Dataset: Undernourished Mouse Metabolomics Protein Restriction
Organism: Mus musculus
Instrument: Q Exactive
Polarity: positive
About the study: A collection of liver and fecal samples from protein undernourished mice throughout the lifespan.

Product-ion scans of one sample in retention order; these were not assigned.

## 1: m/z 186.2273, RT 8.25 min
57.072 ... 85
59.942 ... 24
60.940 ... 26
74.098 ... 49
85.067 ... 18
86.104 ... 17
100.970 ... 52
115.957 ... 27
116.955 ... 52
117.963 ... 28
118.971 ... 133
119.979 ... 163
130.163 ... 205
163.970 ... 24
186.227 ... 999

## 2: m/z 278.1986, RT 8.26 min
84.083 ... 107
90.009 ... 51
91.057 ... 384
105.073 ... 289
117.073 ... 307
119.052 ... 55
129.073 ... 63
155.089 ... 101
191.091 ... 138
205.107 ... 103
218.115 ... 151
219.064 ... 108
233.138 ... 214
278.199 ... 999

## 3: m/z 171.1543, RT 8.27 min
55.056 ... 201
72.046 ... 999
83.088 ... 277
89.073 ... 835
100.115 ... 54
171.154 ... 878

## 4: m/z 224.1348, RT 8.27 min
56.944 ... 165
58.067 ... 140
60.083 ... 81
72.939 ... 153
79.056 ... 215
90.950 ... 55
91.057 ... 167
93.073 ... 558
95.052 ... 52
97.971 ... 231
105.047 ... 42
113.967 ... 972
119.053 ... 50
121.068 ... 188
131.978 ... 161
141.963 ... 467
155.979 ... 122
156.987 ... 44
159.974 ... 613
165.059 ... 351
177.961 ... 75
200.978 ... 149
224.134 ... 999

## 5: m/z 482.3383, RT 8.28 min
57.072 ... 262
62.062 ... 302
71.088 ... 166
81.072 ... 48
85.104 ... 84
95.088 ... 73
98.987 ... 58
109.104 ... 45
155.014 ... 42
310.319 ... 131
341.314 ... 999
421.282 ... 78
464.327 ... 60

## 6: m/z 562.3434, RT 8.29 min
86.099 ... 219
104.110 ... 999
503.267 ... 207
562.343 ... 163

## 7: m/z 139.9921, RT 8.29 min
55.031 ... 137
57.937 ... 145
58.067 ... 999
60.064 ... 47
62.933 ... 53
65.087 ... 55
69.072 ... 195
70.067 ... 171
72.083 ... 92
83.063 ... 346
98.087 ... 50
109.886 ... 54
116.975 ... 585
123.096 ... 84

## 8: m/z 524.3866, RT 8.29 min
60.083 ... 148
71.075 ... 52
86.099 ... 456
104.110 ... 999
125.003 ... 230
184.079 ... 896
506.374 ... 104
524.386 ... 464

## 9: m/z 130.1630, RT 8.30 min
57.072 ... 88
74.026 ... 25
74.099 ... 106
78.001 ... 58
87.007 ... 242
88.115 ... 440
113.967 ... 51
130.163 ... 999

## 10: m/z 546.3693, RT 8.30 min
57.072 ... 51
60.083 ... 47
71.088 ... 51
81.072 ... 54
86.099 ... 270
104.110 ... 999
146.986 ... 115
487.293 ... 297
546.370 ... 250

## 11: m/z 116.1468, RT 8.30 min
70.067 ... 42
72.083 ... 22
74.099 ... 476
98.099 ... 106
116.147 ... 999

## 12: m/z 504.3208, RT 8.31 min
57.072 ... 170
59.902 ... 55
70.014 ... 67
81.072 ... 79
95.088 ... 76
103.082 ... 63
120.970 ... 135
341.314 ... 227
376.294 ... 72
443.264 ... 282
461.277 ... 999
504.316 ... 374

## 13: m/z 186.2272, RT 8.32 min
57.072 ... 112
59.942 ... 27
60.940 ... 14
74.098 ... 40
100.970 ... 37
115.957 ... 37
116.955 ... 24
118.971 ... 60
119.979 ... 94
128.147 ... 20
130.163 ... 174
162.972 ... 25
163.969 ... 23
186.227 ... 999

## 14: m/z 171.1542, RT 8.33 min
55.056 ... 171
72.046 ... 999
83.088 ... 246
89.073 ... 826
100.115 ... 52
171.154 ... 945

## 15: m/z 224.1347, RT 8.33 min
56.944 ... 213
58.067 ... 145
60.083 ... 96
72.939 ... 178
79.057 ... 216
90.950 ... 54
91.057 ... 189
93.073 ... 626
97.972 ... 243
105.048 ... 42
113.967 ... 999
119.053 ... 89
121.068 ... 233
131.978 ... 181
141.963 ... 463
155.979 ... 165
159.974 ... 613
165.059 ... 300
177.962 ... 92
200.978 ... 97
224.134 ... 945

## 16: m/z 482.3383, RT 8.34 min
57.072 ... 233
62.062 ... 324
67.056 ... 41
71.088 ... 174
81.072 ... 59
85.104 ... 84
95.088 ... 82
98.987 ... 68
155.015 ... 58
310.319 ... 113
341.314 ... 999
421.283 ... 85
464.328 ... 62

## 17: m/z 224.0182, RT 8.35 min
56.944 ... 199
58.067 ... 96
60.083 ... 81
72.939 ... 188
79.057 ... 186
91.057 ... 178
93.073 ... 648
95.052 ... 47
97.972 ... 254
102.951 ... 45
113.967 ... 999
119.052 ... 88
121.068 ... 184
131.978 ... 187
132.962 ... 41
141.963 ... 412
155.979 ... 151
156.987 ... 47
159.974 ... 520
165.059 ... 366
177.961 ... 59
182.990 ... 57
200.978 ... 140

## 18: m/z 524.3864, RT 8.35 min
60.083 ... 144
71.075 ... 41
86.099 ... 490
104.110 ... 999
125.003 ... 218
184.079 ... 843
506.377 ... 71
524.386 ... 354

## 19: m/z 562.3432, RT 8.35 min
60.083 ... 43
86.099 ... 187
104.110 ... 999
503.267 ... 261
562.342 ... 224

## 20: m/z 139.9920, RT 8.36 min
54.949 ... 57
55.031 ... 85
57.937 ... 117
57.945 ... 62
58.067 ... 999
69.072 ... 177
70.067 ... 265
72.083 ... 76
83.063 ... 403
100.092 ... 62
116.975 ... 714
123.095 ... 85

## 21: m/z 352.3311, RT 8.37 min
55.020 ... 49
55.056 ... 142
57.072 ... 303
67.056 ... 646
69.072 ... 283
71.088 ... 131
79.057 ... 129
81.072 ... 999
83.088 ... 123
93.072 ... 113
95.088 ... 766
97.104 ... 124
107.088 ... 50
109.104 ... 437
111.120 ... 54
121.105 ... 77
123.120 ... 203
135.121 ... 53
137.136 ... 87
141.131 ... 69
161.137 ... 55
183.824 ... 46
317.289 ... 53
335.304 ... 866
352.332 ... 330

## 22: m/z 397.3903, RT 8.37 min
54.078 ... 60
55.056 ... 142
57.072 ... 174
67.056 ... 368
69.072 ... 171
79.057 ... 61
81.072 ... 697
83.088 ... 74
95.088 ... 434
107.089 ... 75
109.104 ... 242
121.104 ... 74
123.121 ... 167
137.136 ... 92
335.304 ... 738
352.331 ... 999

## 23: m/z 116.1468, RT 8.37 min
70.067 ... 37
72.083 ... 31
74.099 ... 470
98.099 ... 130
116.147 ... 999

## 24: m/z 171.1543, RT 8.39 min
55.056 ... 216
72.046 ... 964
83.088 ... 351
89.073 ... 953
100.115 ... 64
171.154 ... 999

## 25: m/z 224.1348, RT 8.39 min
56.944 ... 270
58.067 ... 159
60.083 ... 53
72.939 ... 142
74.955 ... 51
79.056 ... 208
90.950 ... 48
91.057 ... 152
93.073 ... 630
97.972 ... 278
113.967 ... 999
114.952 ... 40
119.053 ... 59
121.068 ... 218
131.978 ... 223
141.963 ... 591
155.979 ... 151
159.974 ... 618
165.059 ... 369
177.962 ... 80
200.978 ... 160
224.135 ... 916

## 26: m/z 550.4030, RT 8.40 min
60.083 ... 136
86.099 ... 442
104.110 ... 999
125.003 ... 233
181.983 ... 43
184.079 ... 943
324.329 ... 54
342.191 ... 46
520.873 ... 50
532.397 ... 78
550.402 ... 453

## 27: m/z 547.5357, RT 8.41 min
51.998 ... 33
57.072 ... 118
58.067 ... 40
67.056 ... 47
69.072 ... 50
79.056 ... 51
81.072 ... 437
84.083 ... 185
95.088 ... 106
123.120 ... 684
159.867 ... 48
408.396 ... 51
446.446 ... 52
474.444 ... 135
547.535 ... 999

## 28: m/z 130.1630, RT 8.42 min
57.072 ... 103
74.026 ... 22
74.099 ... 110
78.001 ... 51
84.083 ... 23
86.099 ... 20
87.007 ... 265
88.115 ... 433
113.967 ... 55
130.163 ... 999

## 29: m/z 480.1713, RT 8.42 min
73.049 ... 266
91.060 ... 190
104.110 ... 41
149.049 ... 42
167.061 ... 146
209.017 ... 72
223.070 ... 582
225.049 ... 999
227.028 ... 103
267.007 ... 89
281.059 ... 44
283.038 ... 106
285.018 ... 92
297.091 ... 222
299.070 ... 604
355.080 ... 90
371.112 ... 107

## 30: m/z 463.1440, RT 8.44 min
73.049 ... 308
91.060 ... 243
95.088 ... 43
149.049 ... 64
151.079 ... 40
167.060 ... 190
167.073 ... 45
207.038 ... 57
209.017 ... 92
223.070 ... 538
225.049 ... 999
227.029 ... 88
267.007 ... 137
268.987 ... 59
281.058 ... 70
283.038 ... 188
285.018 ... 89
297.091 ... 94
299.070 ... 823
355.079 ... 211

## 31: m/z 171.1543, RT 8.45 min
55.056 ... 179
72.046 ... 903
83.088 ... 230
89.073 ... 849
100.115 ... 65
171.154 ... 999

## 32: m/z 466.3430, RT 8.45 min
55.056 ... 80
56.051 ... 64
57.072 ... 46
58.067 ... 44
67.056 ... 45
69.072 ... 73
81.072 ... 42
83.088 ... 51
84.083 ... 214
95.088 ... 74
98.987 ... 57
123.084 ... 70
151.080 ... 999
155.015 ... 74
294.324 ... 704
312.335 ... 355
431.364 ... 50
448.331 ... 282
466.342 ... 527

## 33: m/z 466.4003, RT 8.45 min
55.056 ... 100
56.051 ... 46
57.072 ... 66
58.067 ... 43
69.072 ... 72
70.067 ... 42
81.072 ... 42
83.088 ... 47
84.083 ... 231
95.088 ... 67
98.987 ... 75
123.084 ... 68
151.080 ... 999
155.015 ... 79
294.324 ... 695
312.335 ... 401
431.365 ... 62
448.331 ... 301

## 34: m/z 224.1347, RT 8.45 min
56.944 ... 208
58.067 ... 105
60.083 ... 83
72.939 ... 152
73.067 ... 44
79.056 ... 186
90.950 ... 59
91.057 ... 157
93.073 ... 650
95.052 ... 59
97.972 ... 238
105.048 ... 47
113.967 ... 999
114.951 ... 46
119.053 ... 71
121.068 ... 186
131.978 ... 159
141.963 ... 389
155.978 ... 119
159.974 ... 506
165.059 ... 373
177.962 ... 71
200.978 ... 143
224.134 ... 824

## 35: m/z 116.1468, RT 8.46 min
70.067 ... 33
72.083 ... 39
74.099 ... 489
98.099 ... 125
116.147 ... 999

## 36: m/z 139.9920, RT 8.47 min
55.031 ... 138
57.937 ... 127
58.067 ... 999
69.072 ... 108
70.067 ... 246
72.083 ... 80
83.063 ... 312
104.123 ... 60
116.975 ... 341
123.096 ... 57

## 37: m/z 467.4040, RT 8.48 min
55.056 ... 78
57.072 ... 49
58.067 ... 58
67.056 ... 46
69.072 ... 60
81.072 ... 53
84.083 ... 119
95.088 ... 63
98.987 ... 58
123.084 ... 93
151.080 ... 999
152.083 ... 293
155.015 ... 52
294.322 ... 118
295.327 ... 673
312.335 ... 97
313.338 ... 307
393.306 ... 41
432.368 ... 49
449.335 ... 311

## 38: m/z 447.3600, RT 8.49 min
57.072 ... 53
67.056 ... 59
69.072 ... 101
81.072 ... 186
93.073 ... 48
95.088 ... 182
109.104 ... 79
112.997 ... 43
123.084 ... 62
123.121 ... 50
135.084 ... 159
145.105 ... 49
151.080 ... 999
165.096 ... 76
167.075 ... 207
175.117 ... 66
177.096 ... 210
191.112 ... 334
205.128 ... 185
221.011 ... 53
269.766 ... 54
336.865 ... 55
343.005 ... 46
429.347 ... 117

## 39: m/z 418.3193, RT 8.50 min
121.068 ... 88
136.092 ... 137
137.100 ... 115
164.088 ... 361
165.096 ... 999
205.128 ... 82
400.308 ... 80
418.319 ... 604

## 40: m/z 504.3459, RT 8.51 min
67.056 ... 89
69.072 ... 44
81.072 ... 259
93.072 ... 103
95.088 ... 324
95.877 ... 45
105.073 ... 76
107.088 ... 136
109.104 ... 168
119.089 ... 65
121.105 ... 71
123.084 ... 57
123.120 ... 105
151.080 ... 63
154.067 ... 53
182.062 ... 54
197.087 ... 999
205.095 ... 45
231.107 ... 59
237.118 ... 105
